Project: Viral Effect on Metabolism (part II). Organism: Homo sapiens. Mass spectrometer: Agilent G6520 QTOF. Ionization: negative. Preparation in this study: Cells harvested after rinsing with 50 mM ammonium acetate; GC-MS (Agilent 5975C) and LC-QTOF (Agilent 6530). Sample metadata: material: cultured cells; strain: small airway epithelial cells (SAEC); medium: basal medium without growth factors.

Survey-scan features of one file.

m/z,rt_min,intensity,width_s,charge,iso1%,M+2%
275.222,20.15,5.2e4,162,-,-,-
208.073,20.17,1.0e4,10,-,-,-
318.263,20.32,8.0e3,154,1,24,-
293.180,20.45,7.0e3,114,-,-,-
276.224,20.49,8.1e3,152,-,-,-
543.962,20.72,8.6e3,14,1,19,-
521.983,20.74,2.4e4,14,1,15,5
210.918,21.57,6.4e3,168,-,-,-
210.921,23.19,5.9e3,213,-,-,-
194.942,23.92,2.0e4,416,-,-,-
440.873,23.92,6.3e3,240,-,-,-
338.898,24.15,7.4e3,247,-,-,-
258.923,24.39,1.9e4,326,-,-,-
356.995,24.47,6.3e3,274,-,-,-
176.932,24.49,7.7e3,416,-,-,-
253.072,24.57,6.6e3,297,-,-,-
336.900,24.59,3.8e4,250,-,-,-
186.976,24.62,8.2e3,388,-,-,-
337.900,24.70,1.0e4,238,-,-,-
232.926,25.07,4.6e4,286,-,-,-
335.903,25.09,9.9e3,247,-,-,-
396.866,25.34,1.4e4,218,-,-,-
254.908,25.42,6.0e3,354,1,20,-
234.925,25.64,7.6e3,270,-,-,-
312.989,25.69,7.5e3,268,-,-,-
292.893,25.85,2.3e4,253,-,-,-
474.842,25.95,6.5e3,203,-,-,-
293.892,26.02,5.7e3,240,-,-,-
233.926,26.15,7.8e3,274,-,-,-
310.903,26.20,1.1e4,244,-,-,-
331.000,26.22,6.0e3,238,-,-,-
345.015,26.49,5.9e3,240,-,-,-
154.949,26.50,1.5e5,379,-,-,-
174.958,26.54,2.1e4,398,1,8,-
172.960,26.55,2.5e5,392,-,-,-
173.960,26.57,2.7e4,383,-,-,-
155.949,26.57,1.7e4,350,-,-,-
156.949,26.59,1.3e4,404,-,-,-
136.939,26.64,4.0e4,382,-,-,-
271.033,26.72,1.4e4,278,-,-,-
311.173,26.74,1.6e4,9,1,22,-
293.184,26.77,2.0e5,8,1,15,6
325.189,26.79,2.2e4,8,1,20,-
607.386,26.80,9.2e3,182,-,-,-
196.997,26.80,8.6e3,371,-,-,-
253.023,26.82,2.0e4,393,-,-,-
339.204,26.82,7.7e3,8,-,-,-
321.215,26.84,5.3e4,7,1,18,8
407.284,26.84,2.9e4,51,-,-,-
275.224,26.85,5.8e4,49,1,16,-
433.299,26.85,5.4e4,53,-,-,-
315.256,26.85,1.1e4,10,1,26,-
599.381,26.85,7.0e3,61,1,44,-
230.991,26.87,2.4e4,37,1,7,-
449.294,26.87,1.0e4,66,-,-,-
435.288,26.87,8.8e3,63,-,-,-
476.337,26.87,8.0e3,49,-,-,-
318.266,26.89,8.7e3,47,1,22,-
408.284,26.89,8.7e3,48,-,-,-
459.313,26.89,8.2e3,98,-,-,-
235.186,26.89,7.8e3,23,-,-,-
582.372,26.89,7.7e3,68,-,-,-
461.298,26.89,7.3e3,89,1,45,84
301.239,26.89,6.8e3,40,-,-,-
434.300,26.90,1.6e4,57,-,-,-
447.278,26.90,8.7e3,98,-,-,-
344.987,26.92,1.5e4,15,-,-,-
280.987,26.94,3.4e4,16,1,8,-
581.371,26.94,2.0e4,71,-,-,-
416.272,26.94,1.1e4,115,-,-,-
307.164,26.95,1.4e4,11,1,22,-
390.257,26.95,1.3e4,54,-,-,-
473.285,26.95,7.2e3,84,-,-,-
330.985,26.97,3.3e4,11,1,10,-
394.979,26.97,2.4e4,10,1,9,-
444.976,27.00,6.8e3,10,-,-,-
380.980,27.02,1.0e4,13,-,-,-
504.236,27.04,8.0e3,13,-,-,-
265.153,27.05,1.4e6,11,1,13,6
439.116,27.05,1.3e4,13,1,28,19
227.206,27.05,1.2e4,18,1,20,-
555.208,27.05,7.6e3,15,1,33,-
335.194,27.05,7.3e3,11,-,-,-
575.275,27.05,5.9e3,11,-,-,-
271.232,27.07,6.8e3,17,-,-,-
594.965,27.07,5.8e3,10,-,-,-
297.158,27.10,8.5e3,15,1,24,-
241.222,27.12,7.6e3,17,-,-,-
253.223,27.12,6.1e3,18,-,-,-
248.977,27.14,1.3e5,28,1,3,-
281.253,27.14,1.6e4,18,1,25,-
363.224,27.14,1.0e4,8,-,-,-
255.238,27.15,1.1e5,15,1,18,3
311.173,27.15,2.6e4,10,1,20,-
299.260,27.15,6.0e3,6,-,-,-
293.184,27.17,7.3e5,8,1,15,6
467.148,27.17,6.8e3,9,1,33,22
351.225,27.17,6.2e3,12,1,29,-
269.252,27.19,1.0e4,10,1,25,-
391.254,27.19,8.9e3,17,1,34,-
325.189,27.20,3.0e4,10,1,20,9
321.215,27.22,1.9e5,7,1,17,6
339.204,27.22,1.1e4,10,1,21,-
283.269,27.24,1.3e5,9,1,19,3
349.244,27.27,7.8e3,6,1,22,-
171.106,27.80,7.9e3,169,1,13,-
249.046,28.40,7.9e3,20,-,-,-
249.044,28.82,8.7e3,57,-,-,-
249.042,30.82,8.6e3,74,-,-,-
249.041,31.50,9.1e3,12,-,-,-
249.040,31.72,8.2e3,6,-,-,-
249.042,31.82,9.6e3,111,-,-,-
249.042,34.13,8.8e3,30,-,-,-
